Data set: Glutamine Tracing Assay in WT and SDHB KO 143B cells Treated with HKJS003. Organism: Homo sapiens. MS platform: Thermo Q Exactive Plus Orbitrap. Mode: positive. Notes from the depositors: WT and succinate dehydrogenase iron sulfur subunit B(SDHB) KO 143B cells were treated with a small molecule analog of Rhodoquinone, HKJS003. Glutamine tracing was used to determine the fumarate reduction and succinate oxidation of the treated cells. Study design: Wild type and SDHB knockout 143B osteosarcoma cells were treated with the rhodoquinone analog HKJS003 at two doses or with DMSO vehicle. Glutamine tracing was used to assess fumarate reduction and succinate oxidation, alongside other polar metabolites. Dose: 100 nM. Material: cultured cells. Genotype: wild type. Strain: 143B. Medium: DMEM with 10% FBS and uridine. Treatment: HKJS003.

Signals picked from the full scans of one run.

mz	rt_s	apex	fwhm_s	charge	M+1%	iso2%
149.096	615	3.4e4	14	-	-	-
433.109	616	1.7e5	14	-	-	-
304.025	616	4.2e4	7	-	-	-
320.975	616	3.6e4	9	-	-	-
175.144	618	2.7e5	15	-	-	-
311.112	618	1.0e5	13	-	-	-
287.088	618	3.4e4	9	-	-	-
289.131	619	2.9e5	10	-	-	-
283.117	619	1.6e5	12	-	-	-
277.103	619	1.0e5	10	-	-	-
284.114	619	7.1e4	12	-	-	-
192.175	619	3.8e4	28	-	-	-
232.170	619	3.6e4	19	-	-	-
111.075	619	3.4e4	35	-	-	-
130.164	621	4.9e4	9	-	-	-
282.120	621	4.9e4	7	-	-	-
399.161	621	4.5e4	17	-	-	-
135.081	621	3.4e4	32	-	-	-
257.153	621	2.7e4	10	-	-	-
611.185	621	2.7e4	16	-	-	-
158.986	622	9.0e4	49	-	-	-
442.147	622	4.2e4	7	-	-	-
244.033	622	3.8e4	22	-	-	-
123.117	622	3.7e4	28	-	-	-
166.098	622	3.3e4	13	-	-	-
220.206	622	3.3e4	9	-	-	-
208.982	622	3.3e4	7	-	-	-
156.133	622	3.0e4	25	-	-	-
258.110	623	2.4e5	6	-	-	-
132.077	623	1.6e5	6	-	-	-
405.023	623	8.1e4	17	-	-	-
107.079	623	4.8e4	22	-	-	-
258.206	623	3.9e4	36	-	-	-
120.056	623	3.3e4	10	-	-	-
331.070	623	2.9e4	19	-	-	-
225.185	623	2.6e4	17	-	-	-
335.090	625	1.4e5	42	-	-	-
336.140	625	1.2e5	12	1	26	-
290.146	625	1.1e5	16	-	-	-
291.082	625	9.8e4	12	-	-	-
336.087	625	9.0e4	26	-	-	-
134.045	625	7.3e4	9	-	-	-
313.065	625	6.7e4	9	-	-	-
379.916	625	5.8e4	39	-	-	-
139.988	625	3.7e4	25	-	-	-
142.948	626	3.8e5	31	-	-	-
262.907	626	1.1e5	25	-	-	-
220.925	626	1.0e5	28	-	-	-
243.074	626	9.0e4	16	-	-	-
300.984	626	8.7e4	54	-	-	-
188.176	626	8.4e4	44	-	-	-
300.892	626	8.4e4	29	-	-	-
618.074	626	6.3e4	15	-	-	-
746.099	626	6.1e4	10	-	-	-
218.984	626	5.4e4	74	-	-	-
262.140	626	4.2e4	6	-	-	-
259.957	626	4.0e4	20	-	-	-
133.080	626	3.4e4	15	-	-	-
203.007	628	2.8e5	80	1	16	15
298.097	628	1.2e5	20	-	-	-
164.930	628	1.0e5	26	-	-	-
183.975	628	9.0e4	29	-	-	-
237.955	628	7.8e4	31	-	-	-
380.858	628	5.7e4	25	-	-	-
236.957	628	5.0e4	41	-	-	-
289.274	628	3.0e4	22	-	-	-
208.133	628	3.0e4	23	-	-	-
216.123	628	2.9e4	12	-	-	-
278.910	629	6.5e4	25	-	-	-
126.103	629	5.2e4	135	-	-	-
130.154	629	4.9e4	75	-	-	-
281.939	629	4.5e4	22	-	-	-
222.112	629	4.5e4	23	-	-	-
131.156	629	3.9e4	48	-	-	-
150.078	629	3.6e4	17	-	-	-
313.322	629	3.0e4	19	-	-	-
105.070	629	2.9e4	13	-	-	-
382.866	629	2.8e4	10	-	-	-
156.991	631	2.1e5	48	-	-	-
198.017	631	3.6e4	22	-	-	-
344.228	631	2.5e4	13	-	-	-
234.077	632	1.4e5	35	-	-	-
201.973	632	6.2e4	28	-	-	-
651.146	632	5.3e4	22	-	-	-
655.165	632	4.3e4	13	-	-	-
122.007	632	3.7e4	29	-	-	-
232.170	632	2.9e4	20	-	-	-
125.096	632	2.8e4	22	-	-	-
484.277	634	2.1e5	17	1	22	-
340.081	634	8.7e4	10	-	-	-
650.148	634	5.1e4	16	-	-	-
145.097	634	4.4e4	157	-	-	-
190.183	634	4.3e4	28	-	-	-
656.162	634	3.7e4	16	-	-	-
185.184	634	3.4e4	13	-	-	-
155.107	634	3.3e4	26	-	-	-
133.086	634	3.1e4	44	-	-	-
536.374	634	3.0e4	63	-	-	-
272.186	634	2.6e4	10	-	-	-
164.071	634	2.5e4	12	-	-	-
